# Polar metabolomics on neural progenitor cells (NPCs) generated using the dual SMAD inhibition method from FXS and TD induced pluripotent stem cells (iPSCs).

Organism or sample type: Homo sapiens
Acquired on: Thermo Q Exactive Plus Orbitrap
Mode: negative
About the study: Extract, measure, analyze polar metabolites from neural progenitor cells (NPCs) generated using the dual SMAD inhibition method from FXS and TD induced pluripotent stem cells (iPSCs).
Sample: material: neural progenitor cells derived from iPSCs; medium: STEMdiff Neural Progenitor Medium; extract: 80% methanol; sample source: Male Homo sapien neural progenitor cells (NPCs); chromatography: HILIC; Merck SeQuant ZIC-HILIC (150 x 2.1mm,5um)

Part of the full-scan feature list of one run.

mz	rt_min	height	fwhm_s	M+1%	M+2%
220.084	5.38	1.8e5	5	-	-
437.053	5.39	2.1e5	7	-	-
519.155	5.39	1.9e5	6	-	-
196.072	5.41	8.3e5	10	-	-
419.043	5.41	4.0e5	5	22	-
107.049	5.41	3.6e5	174	-	-
280.079	5.41	1.8e5	5	-	-
418.046	5.41	1.3e5	6	-	-
757.254	5.43	1.5e5	7	-	-
115.002	5.43	1.4e5	13	-	-
124.059	5.43	1.2e5	6	-	-
434.172	5.45	7.6e5	11	-	-
117.020	5.45	5.3e5	8	-	-
187.081	5.45	2.1e5	21	-	-
103.998	5.45	1.7e5	13	-	-
215.057	5.45	1.5e5	7	-	-
221.067	5.45	1.5e5	8	-	-
163.070	5.45	1.3e5	7	-	-
101.034	5.45	1.2e5	6	-	-
254.105	5.45	1.2e5	7	-	-
267.100	5.46	2.0e5	7	-	-
234.100	5.46	1.3e5	4	-	-
266.089	5.48	1.7e5	13	-	-
80.964	5.50	5.5e5	6	-	-
189.003	5.50	2.1e5	16	-	-
97.106	5.50	1.9e5	18	-	-
158.046	5.53	1.1e6	13	-	-
135.030	5.53	1.1e6	6	-	-
133.040	5.53	1.0e6	6	-	-
115.014	5.53	9.4e5	6	-	-
76.003	5.53	9.2e5	6	-	-
159.030	5.53	8.7e5	10	-	-
113.034	5.53	8.3e5	6	-	-
135.066	5.53	7.7e5	11	-	-
225.089	5.53	7.6e5	7	-	-
158.071	5.53	7.5e5	6	-	-
200.057	5.53	7.4e5	13	-	-
104.024	5.53	7.2e5	10	-	-
137.046	5.53	6.5e5	6	-	-
237.206	5.53	6.3e5	13	-	-
